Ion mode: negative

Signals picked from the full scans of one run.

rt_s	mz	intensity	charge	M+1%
887	279.229	3.1e2	1	24
887	592.146	2.6e1	-	-
889	211.131	3.9e1	-	-
890	547.172	8.1e1	-	-
891	379.151	1.1e2	1	19
891	339.119	6.4e1	-	-
891	593.148	3.0e1	-	-
892	515.232	5.2e1	-	-
893	587.155	2.5e1	-	-
897	816.508	2.7e1	-	-
898	746.455	2.9e1	-	-
898	713.172	2.6e1	-	-
899	515.239	4.7e1	-	-
903	353.196	5.9e1	-	-
904	815.487	4.6e1	-	-
905	159.892	3.6e1	-	-
907	925.230	2.6e1	-	-
909	634.404	4.9e1	-	-
911	146.896	2.7e1	-	-
912	156.892	2.8e1	-	-
914	162.894	5.4e1	-	-
915	144.892	3.5e1	-	-
915	112.985	3.2e1	-	-
917	925.215	2.9e1	1	76
917	457.310	2.9e1	-	-
917	146.894	2.6e1	-	-
918	718.420	2.7e1	1	74
922	485.277	2.9e1	-	-
922	161.892	2.8e1	-	-
923	713.180	4.2e1	-	-
924	156.895	3.2e1	-	-
925	827.545	6.2e1	-	-
925	712.468	4.4e1	-	-
926	160.892	4.4e1	-	-
926	461.269	2.9e1	-	-
927	826.553	1.2e2	-	-
927	816.505	3.3e1	-	-
930	712.454	5.6e1	-	-
930	159.891	3.9e1	-	-
930	718.422	3.4e1	-	-
930	164.894	2.7e1	-	-
931	116.925	2.0e2	-	-
931	162.892	5.3e1	-	-
931	325.181	4.3e1	-	-
932	146.898	3.2e1	-	-
933	816.512	2.8e1	-	-
937	159.894	3.2e1	-	-
940	925.226	3.2e1	-	-
940	713.466	2.6e1	-	-
941	200.855	2.7e1	-	-
945	800.536	1.2e2	1	51
945	801.552	5.3e1	-	-
945	728.481	3.7e1	1	51
945	816.492	3.2e1	-	-
948	713.171	4.4e1	-	-
949	815.488	4.4e1	-	-
949	959.594	4.1e1	-	-
951	461.266	9.0e1	1	32
952	144.886	2.6e1	-	-
955	815.495	3.9e1	-	-
955	694.424	3.4e1	-	-
956	461.260	7.7e1	-	-
957	925.217	3.4e1	-	-
959	134.893	2.9e1	-	-
959	101.934	2.8e1	-	-
961	178.841	2.9e1	-	-
963	113.924	2.8e1	-	-
971	160.894	3.1e1	-	-
973	485.275	2.7e1	-	-
976	117.926	4.3e1	-	-
987	325.182	3.4e1	-	-
987	713.173	3.3e1	-	-
990	100.932	1.7e2	-	-
991	199.849	5.1e1	-	-
995	117.923	3.1e1	-	-
998	201.856	2.8e1	-	-
1001	383.705	3.6e1	-	-
1003	199.848	5.1e1	-	-
1004	184.863	3.2e1	-	-
1009	325.178	3.5e1	-	-
1017	685.371	7.5e1	-	-
1017	686.389	3.2e1	-	-
1018	720.428	3.8e1	-	-
1018	117.924	3.8e1	-	-
1023	383.702	3.1e1	-	-
1024	200.856	9.4e1	-	-
1024	325.183	3.1e1	-	-
1025	115.918	3.4e2	-	-
1026	397.221	5.7e1	-	-
1028	201.855	3.5e1	1	24
1031	713.172	2.9e1	-	-
1032	182.984	3.1e1	-	-
1033	182.988	3.1e1	-	-
1035	101.933	3.7e1	-	-
1039	926.217	2.6e1	-	-
1040	383.701	2.7e1	-	-
1043	293.174	7.4e1	-	-
1045	397.225	3.5e1	1	28
1046	182.987	3.7e1	-	-
1046	101.934	2.7e1	-	-
